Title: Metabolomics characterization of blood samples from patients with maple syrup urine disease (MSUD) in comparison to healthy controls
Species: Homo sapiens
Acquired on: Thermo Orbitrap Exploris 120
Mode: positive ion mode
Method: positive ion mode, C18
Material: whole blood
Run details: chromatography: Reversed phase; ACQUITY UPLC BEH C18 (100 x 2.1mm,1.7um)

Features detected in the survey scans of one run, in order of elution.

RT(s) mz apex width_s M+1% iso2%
246 151.0351 6.6e7 6 - -
247 453.3425 1.1e8 4 27 4
248 73.5323 1.6e7 3 - -
249 84.0812 2.3e8 2 - -
250 82.5375 7.0e7 4 - -
250 110.0089 1.9e7 3 - -
250 151.0351 6.7e7 3 - -
250 73.5323 1.9e7 6 - -
250 102.1280 1.8e7 10 - -
251 82.0656 1.9e7 6 - -
252 121.1224 3.2e7 3 - -
253 80.0499 3.1e7 16 - -
253 110.0089 1.9e7 5 - -
253 128.0193 2.8e7 3 - -
254 151.0351 7.6e7 6 - -
254 94.0454 7.3e7 15 - -
255 82.0656 1.8e7 2 - -
256 121.1224 2.9e7 4 - -
258 151.0351 6.9e7 2 - -
258 128.0193 2.8e7 6 - -
259 84.0812 2.4e8 6 0 -
260 121.1224 2.8e7 4 - -
261 151.0351 7.1e7 4 - -
261 73.5323 2.1e7 7 - -
262 84.0812 2.5e8 3 - -
262 110.0089 2.0e7 6 - -
262 82.5375 7.2e7 2 - -
262 80.0500 3.1e7 19 - -
264 84.0812 2.5e8 1 - -
264 73.5323 2.0e7 3 - -
264 128.0193 2.9e7 7 - -
267 84.0812 2.5e8 5 - -
267 121.1224 2.7e7 5 - -
267 82.0656 2.0e7 13 - -
268 151.0351 7.8e7 7 - -
272 128.0193 2.9e7 10 - -
272 73.5323 2.2e7 4 - -
272 94.0455 8.0e7 17 - -
272 121.1224 2.9e7 7 - -
274 110.0089 2.1e7 3 - -
275 84.0812 2.7e8 3 - -
275 82.0656 2.0e7 9 - -
276 110.0089 2.2e7 3 - -
276 73.5323 2.5e7 7 - -
278 94.0455 8.4e7 5 - -
278 82.5376 8.0e7 3 - -
278 103.5609 1.5e7 12 - -
278 142.0712 1.5e7 55 - -
279 84.0813 2.7e8 2 0 -
279 121.1224 2.9e7 5 - -
280 110.0089 2.2e7 3 - -
280 282.2785 1.7e7 57 - -
281 84.0812 2.6e8 11 - -
281 121.1224 2.9e7 3 - -
282 82.0656 1.9e7 4 - -
283 73.5323 2.3e7 6 - -
283 110.0089 2.2e7 4 - -
284 151.0351 8.8e7 17 - -
284 94.0454 9.2e7 3 - -
284 128.0193 2.8e7 2 - -
284 82.0656 1.8e7 3 - -
286 142.0712 1.6e7 8 - -
287 128.0193 2.9e7 4 - -
288 82.5375 8.4e7 3 - -
289 102.1280 2.3e7 4 - -
290 94.0454 1.0e8 6 1 -
290 80.0499 3.1e7 4 - -
290 73.5323 2.8e7 6 - -
290 110.0089 2.4e7 7 - -
290 82.0656 2.0e7 6 - -
292 82.5375 8.9e7 4 - -
292 110.0089 2.4e7 3 - -
293 73.5323 2.8e7 3 - -
293 84.0812 2.8e8 11 6 -
293 94.0455 1.1e8 4 - -
293 80.0500 3.0e7 11 - -
293 121.1224 2.9e7 12 - -
293 82.0656 1.9e7 6 - -
294 95.0442 1.7e7 26 - -
296 82.5376 9.5e7 2 - -
296 73.5323 2.6e7 2 - -
296 110.0089 2.5e7 2 - -
297 94.0455 1.1e8 3 - -
297 151.0351 1.0e8 13 - -
298 82.5376 8.8e7 4 - -
299 128.0193 2.9e7 3 - -
300 121.1224 2.9e7 2 - -
300 73.5323 2.8e7 3 - -
300 110.0089 2.5e7 3 - -
300 85.0846 1.8e7 5 - -
300 128.0193 2.9e7 1 - -
300 103.5609 2.0e7 7 - -
301 94.0455 1.2e8 3 - -
301 151.0352 1.0e8 5 - -
301 142.0712 2.1e7 18 - -
301 84.0813 2.7e8 2 - -
301 121.1224 2.6e7 3 - -
301 82.0656 1.9e7 5 - -
302 128.0193 3.0e7 3 - -
302 73.5323 3.0e7 3 - -
302 102.1280 2.8e7 14 - -
304 121.1224 2.6e7 2 - -
305 82.5376 8.8e7 2 - -
307 128.0193 2.9e7 5 - -
307 82.5375 9.7e7 6 - -
307 73.5323 2.9e7 6 - -
309 94.0454 1.1e8 6 - -
309 151.0351 1.1e8 3 - -
309 110.0089 2.5e7 11 - -
309 95.0442 1.8e7 10 - -
309 153.0326 1.7e7 73 - -
309 84.0812 2.8e8 11 - -
309 82.0656 1.9e7 7 - -
311 128.0192 2.9e7 5 - -
312 82.0656 1.9e7 4 - -
312 121.1224 2.9e7 21 - -
313 82.5376 9.3e7 2 - -
313 142.0712 2.3e7 15 - -
313 151.0351 1.2e8 6 - -
313 80.0499 3.2e7 6 - -
314 128.0193 3.2e7 7 - -
314 102.1280 3.0e7 7 - -
315 82.0656 2.0e7 2 - -
315 73.5323 3.1e7 9 - -
315 95.0442 2.0e7 7 - -
315 83.5363 1.5e7 28 - -
316 110.0089 2.7e7 2 - -
317 218.2111 4.4e7 3 11 -
318 94.0454 1.3e8 5 - -
318 84.0812 2.9e8 6 - -
318 151.0351 1.1e8 6 - -
318 82.0656 2.0e7 4 - -
319 110.0089 2.5e7 4 - -
321 102.1280 3.3e7 7 - -
321 84.0812 2.5e8 2 0 -
321 414.3051 1.8e7 12 - -
322 262.2371 1.7e7 3 16 -
322 94.0454 1.4e8 3 - -
322 82.5376 9.7e7 2 - -
323 82.0142 1.5e7 10 - -
323 82.5375 1.0e8 3 - -
324 151.0351 1.3e8 4 - -
324 110.0089 2.9e7 11 - -
324 95.0442 2.1e7 8 - -
325 94.0455 1.4e8 2 - -
326 73.5323 3.3e7 8 - -
326 102.1280 3.3e7 3 - -
328 73.5323 3.7e7 3 1 -
328 142.0712 2.5e7 10 - -
329 84.0812 2.9e8 7 - -
330 82.5376 1.2e8 8 - -
330 80.0500 3.2e7 47 - -
330 84.0812 3.0e8 6 - -
330 94.0455 1.5e8 5 - -
330 151.0351 1.4e8 7 - -
330 82.0656 1.9e7 4 - -
330 83.5363 1.8e7 15 - -
332 73.5323 3.5e7 3 - -
332 128.0193 3.1e7 11 - -
332 82.0143 1.5e7 3 - -
333 88.1125 1.4e7 10 - -
334 151.0351 1.4e8 2 - -
334 103.5608 2.6e7 8 - -
334 95.0442 2.3e7 10 - -
334 82.0143 1.5e7 10 - -
336 84.0812 3.0e8 7 - -
336 82.0656 1.9e7 4 - -
336 128.0193 3.0e7 3 - -
337 94.0455 1.4e8 3 - -
337 85.0849 1.6e7 3 - -
338 128.0193 3.3e7 6 - -
338 94.0454 1.6e8 2 - -
338 151.0351 1.5e8 6 - -
338 73.5323 3.7e7 8 2 -
338 110.0089 3.2e7 9 4 -
339 85.0849 1.5e7 2 5 -
340 142.0712 2.8e7 12 - -
340 121.1224 2.6e7 10 - -
340 172.0635 1.8e7 99 - -
340 189.0969 1.8e7 120 - -
340 88.1125 1.6e7 2 - -
342 151.0352 1.5e8 8 4 -
342 110.0089 3.1e7 5 - -
342 83.5364 1.8e7 14 - -
343 82.5376 1.2e8 5 - -
343 73.5323 3.9e7 2 1 -
343 83.0380 1.4e7 99 - -
343 94.0455 1.7e8 4 1 -
345 82.5375 8.0e7 4 - -
347 73.5323 3.5e7 2 - -
349 472.3471 2.9e7 11 26 6
349 110.0089 2.5e7 4 - -
349 94.0455 1.7e8 2 - -
349 153.0327 2.3e7 48 8 -
349 83.5364 1.4e7 7 - -
350 187.1262 2.0e7 4 8 6
351 94.0455 1.9e8 2 - -
351 151.0352 1.6e8 8 12 -
351 170.0660 1.3e8 99 - -
351 123.0404 5.0e7 41 13 16
351 73.5323 3.8e7 9 - -
351 142.0713 3.2e7 18 5 17
351 95.0442 2.9e7 25 - -
351 103.5609 2.8e7 22 - -
351 114.0915 2.8e7 14 - -
351 171.0662 1.4e7 84 - -
351 82.5376 9.4e7 4 - -
352 110.0089 2.3e7 8 - -
353 94.0455 1.8e8 6 - -
353 94.5458 2.2e7 20 - -
354 102.0917 1.9e7 10 - -
355 183.0977 1.5e7 27 21 14
355 246.2424 6.3e7 3 13 -
355 530.3888 2.8e7 4 32 5
355 290.2684 2.1e7 3 20 -
355 535.3442 1.8e7 5 31 6
356 84.0812 4.0e8 7 - -
356 102.1280 9.5e7 8 - -
356 82.0656 2.0e7 16 - -
357 82.0658 1.6e7 2 - -
357 84.0812 3.9e8 2 - -
359 149.0233 1.7e8 2 9 1
359 223.0962 5.8e7 2 14 -
359 245.0781 1.7e7 2 - -
359 209.0806 1.6e7 2 11 -
359 346.1492 1.5e7 2 26 11
360 102.1280 1.3e8 4 - -
361 279.0928 1.6e7 3 18 -
362 274.2736 5.9e8 3 17 1
362 318.2998 1.8e8 3 19 2
362 409.1615 1.7e8 3 25 4
362 105.0702 8.7e7 2 8 -
362 121.0649 4.9e7 3 8 -
362 362.3257 3.7e7 3 20 -
362 455.1541 2.0e7 2 41 12
362 488.2634 1.7e7 3 27 -
362 205.0783 1.5e7 3 31 -
362 387.1796 4.3e8 3 25 4
362 404.2061 1.5e8 3 22 4
362 425.1353 1.1e8 4 26 6
362 267.1223 3.2e7 3 17 -
363 84.0812 4.8e8 10 - -
363 102.1280 1.5e8 3 - -
363 105.0704 3.9e7 2 - -
363 230.2476 2.6e7 3 19 -
364 376.2588 6.7e7 3 24 4
364 393.2853 1.7e7 3 25 -
364 398.2407 1.7e7 3 25 -
364 477.3790 1.6e7 2 34 6
364 288.2893 1.7e8 3 18 2
364 246.1519 1.5e7 3 14 -
364 114.0915 2.5e7 6 - -
365 304.2994 5.0e7 3 25 -
365 432.2374 2.1e8 3 26 5
365 225.1959 5.8e7 3 15 -
365 281.1379 4.5e7 3 18 -
366 415.2109 8.1e8 3 26 5
366 437.1928 2.7e8 3 27 4
366 119.0857 1.9e8 3 10 -
366 135.0804 6.0e7 3 12 -
366 91.0546 4.0e7 3 6 -
366 107.0858 2.2e7 3 8 -
366 460.2684 1.5e7 7 28 -
366 453.1667 1.8e8 4 26 6
366 516.2949 3.7e7 3 29 7
366 121.1224 3.5e7 41 8 -
366 85.0846 3.1e7 22 3 -
367 346.3310 3.1e7 3 21 -
367 102.0917 2.6e7 10 - -
367 302.3049 7.9e7 3 19 -
368 84.0812 4.7e8 9 - -
368 372.3101 3.1e7 3 24 3
368 172.1694 2.7e7 2 12 -
368 358.2813 1.5e7 3 - -
369 359.2874 5.6e7 3 25 4
369 377.2981 4.0e7 3 28 4
369 430.3457 3.2e7 3 29 6
369 435.3013 2.2e7 3 24 -
369 398.3258 5.3e7 3 27 3
369 316.3205 2.5e7 5 21 -
370 332.3306 3.4e7 3 27 4
370 103.1314 1.6e7 15 - -
371 284.2944 1.4e7 22 - -
371 297.2029 2.6e7 3 13 -
371 165.0883 2.4e7 3 6 -
371 374.3623 2.1e7 3 22 -
372 330.3362 5.6e7 3 23 2
373 403.3604 1.7e8 3 26 4
373 400.3416 1.7e8 3 25 4
373 356.3516 1.9e7 3 24 -
373 130.1590 1.7e7 14 - -
374 102.1280 2.4e8 11 - -
374 426.3571 2.3e8 3 27 4
375 383.2033 3.2e7 3 23 -
376 149.0232 9.2e7 3 8 -
376 301.1405 5.8e7 3 17 -
376 279.1586 4.8e7 3 17 -
376 200.2007 3.0e7 3 13 -
376 296.2579 2.1e7 4 20 -
377 84.0812 4.3e8 10 - -
377 358.3672 2.8e7 4 21 -
378 428.3718 3.2e7 3 29 4
378 425.2136 2.8e7 3 22 -
378 114.0915 2.0e7 5 - -
378 403.2318 1.5e7 3 24 -
379 494.3233 2.4e7 5 28 5
382 102.1280 2.9e8 6 - -
384 228.2320 6.9e7 3 16 -
384 278.2475 5.4e7 4 19 -
384 310.3099 2.3e7 24 - -
385 102.1281 2.8e8 7 - -
385 786.6003 2.7e7 9 45 18
386 84.0812 3.7e8 6 - -
386 254.2476 1.8e8 3 17 1
386 480.3078 2.1e7 4 25 -
387 95.0859 2.8e7 5 - -
387 109.1014 1.8e7 5 11 -
387 81.0704 1.7e7 5 9 -
387 114.0916 2.7e7 6 - -
388 280.2632 2.2e9 3 20 -
388 263.2367 3.9e8 3 20 2
388 245.2262 9.3e7 3 19 2
388 559.5190 8.2e7 3 37 -
388 184.1695 2.4e7 3 12 -
388 91.0547 2.3e7 5 7 -
388 198.1851 2.3e7 4 15 -
388 142.1226 1.9e7 21 - -
388 242.2475 1.9e7 2 14 -
388 170.1539 1.8e7 3 - -
388 561.5346 1.8e7 12 41 -
388 156.1383 1.5e7 4 9 -
389 496.3391 4.9e7 4 29 5
389 438.2973 7.1e7 3 23 4
389 268.2632 2.0e7 3 20 -
389 367.2447 1.5e7 3 19 -
390 559.4171 7.7e7 3 33 6
390 441.3177 6.0e7 3 23 -
390 522.3547 4.7e7 5 29 5
390 309.2029 3.2e7 3 16 -
390 177.0882 2.7e7 3 6 -
390 499.3597 1.8e7 3 24 -
390 501.3753 1.6e7 3 21 -
390 84.0812 3.7e8 5 - -
390 760.5843 3.4e7 11 52 12
390 464.3129 1.4e7 3 24 -
391 730.5371 4.0e7 7 46 17
392 256.2631 1.4e9 2 17 2
392 537.5344 3.7e7 3 38 9
393 240.2319 1.6e7 5 19 -
393 282.2787 5.5e9 5 20 2
393 563.5501 3.0e8 3 41 8
393 265.2522 1.9e8 5 21 -
393 247.2417 8.6e7 5 20 3
393 226.2163 2.3e7 5 17 -
393 212.2006 2.0e7 5 16 -
394 704.5214 1.5e7 7 - -
394 80.0499 2.2e7 28 - -
395 308.2943 1.4e7 3 21 -
396 463.3384 1.9e7 7 27 -
396 84.0812 3.1e8 2 - -
397 84.0813 2.9e8 3 - -
398 102.1280 3.0e8 5 - -
400 413.2654 2.6e8 3 26 4
400 149.0232 9.0e7 3 9 -
400 391.2834 8.8e7 3 26 -
400 429.2392 3.1e7 3 29 7
400 284.2942 6.1e8 3 20 2
401 310.3098 7.1e8 4 21 2
401 414.3053 3.0e7 49 - -
401 293.2833 2.8e7 4 20 -
401 591.5811 1.8e7 4 43 -
401 371.3147 1.5e7 3 25 -
401 393.2967 6.7e7 3 26 3
404 84.0812 2.8e8 8 - -
405 84.0812 2.6e8 1 - -
408 200.0470 2.0e7 12 11 30
410 338.3410 2.6e8 3 23 3
410 312.3254 3.7e7 3 24 2
413 102.1280 3.8e8 16 - -
413 84.0812 2.1e8 8 - -
413 116.1435 4.1e7 46 - -
415 449.3593 1.5e9 4 28 4
415 427.3775 3.6e8 4 30 5
415 465.3333 3.2e8 4 28 6
415 444.4040 1.6e8 4 28 5
415 139.1116 5.0e7 3 9 -
415 185.1170 2.7e7 4 9 -
415 875.7301 2.2e7 3 48 17
415 245.1744 2.0e7 3 13 -
415 315.2524 2.0e7 4 18 -
415 203.1275 1.7e7 4 11 -
415 514.4819 1.6e7 5 29 9
416 535.3443 1.9e7 51 28 -
416 116.1435 3.8e7 3 10 -
416 121.1012 2.5e7 4 13 -
417 758.5686 2.2e7 8 40 -
417 780.5505 1.6e7 8 46 -
417 478.3058 1.8e7 52 21 5
420 84.0812 1.7e8 4 - -
421 102.1280 3.9e8 7 7 -
